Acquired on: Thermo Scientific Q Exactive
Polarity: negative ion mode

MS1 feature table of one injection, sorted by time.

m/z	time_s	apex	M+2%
311.975	276	5.4e4	-
123.963	278	8.0e4	-
168.013	278	1.3e5	-
376.968	278	3.4e4	-
141.071	279	3.5e5	-
288.014	279	7.1e4	-
123.946	279	7.0e4	-
203.930	279	4.7e4	-
143.915	280	1.0e5	-
239.087	281	3.7e4	-
140.964	283	3.4e5	-
222.135	283	2.1e5	-
123.858	283	6.4e4	-
167.016	283	6.4e4	-
125.855	283	4.9e4	-
134.815	283	4.7e4	-
132.819	283	4.5e4	-
86.025	283	4.1e4	-
83.001	283	3.9e4	-
118.993	283	3.3e4	-
114.936	284	3.6e5	-
121.032	285	6.4e4	-
302.155	285	5.0e4	-
310.091	287	1.1e5	-
123.964	288	5.5e4	-
303.233	288	3.5e4	-
114.936	290	3.5e5	-
141.070	290	3.2e5	-
116.112	290	8.8e4	-
103.024	290	5.7e4	-
184.919	291	1.5e5	-
184.995	291	5.9e4	-
247.946	291	4.7e4	-
164.928	293	4.3e4	-
114.936	294	3.6e5	-
181.927	294	3.5e4	-
120.987	295	4.1e4	-
140.963	295	3.2e5	-
116.032	295	8.6e4	-
184.995	295	7.8e4	-
123.858	295	6.4e4	-
247.947	295	5.8e4	-
134.815	295	5.0e4	-
125.855	295	4.7e4	-
132.819	295	4.5e4	-
83.001	295	4.2e4	-
274.068	296	7.1e4	-
86.025	297	3.8e4	-
261.067	297	8.0e4	-
134.036	297	3.4e4	-
141.070	298	3.0e5	-
248.196	298	5.5e4	-
141.071	300	3.0e5	-
204.970	300	5.4e4	-
299.069	300	3.3e4	-
181.917	300	5.1e4	-
207.058	300	4.1e4	-
246.056	301	8.3e4	-
247.947	301	5.9e4	-
231.082	301	4.2e4	-
141.070	301	3.0e5	-
103.025	301	5.6e4	-
183.992	303	3.9e4	-
116.032	304	3.5e4	-
140.963	305	3.3e5	-
179.919	305	1.1e5	-
184.995	305	9.7e4	-
247.947	305	6.0e4	-
152.047	305	4.6e4	-
244.975	305	3.7e4	-
144.992	305	3.6e4	-
148.906	306	2.4e5	-
156.027	306	6.0e4	-
217.836	306	4.3e4	-
150.921	306	3.7e4	-
169.850	306	3.2e4	-
141.070	307	2.8e5	-
173.956	307	2.2e5	-
377.130	307	9.5e4	-
117.038	307	6.2e4	-
180.034	307	3.6e4	-
122.045	307	3.5e4	-
246.101	307	1.1e5	-
210.076	307	9.5e4	-
267.079	307	9.2e4	-
159.939	307	8.9e4	-
475.133	307	5.3e4	-
231.124	307	3.8e4	-
349.187	307	3.7e4	-
317.118	307	3.3e4	-
160.935	308	2.4e5	-
161.045	308	1.0e5	-
247.102	308	7.5e4	-
370.156	308	3.8e4	-
133.051	308	7.2e4	-
117.929	308	4.9e4	-
393.142	308	4.2e4	-
173.118	308	3.7e4	-
165.905	308	3.3e4	-
90.019	309	3.6e5	-
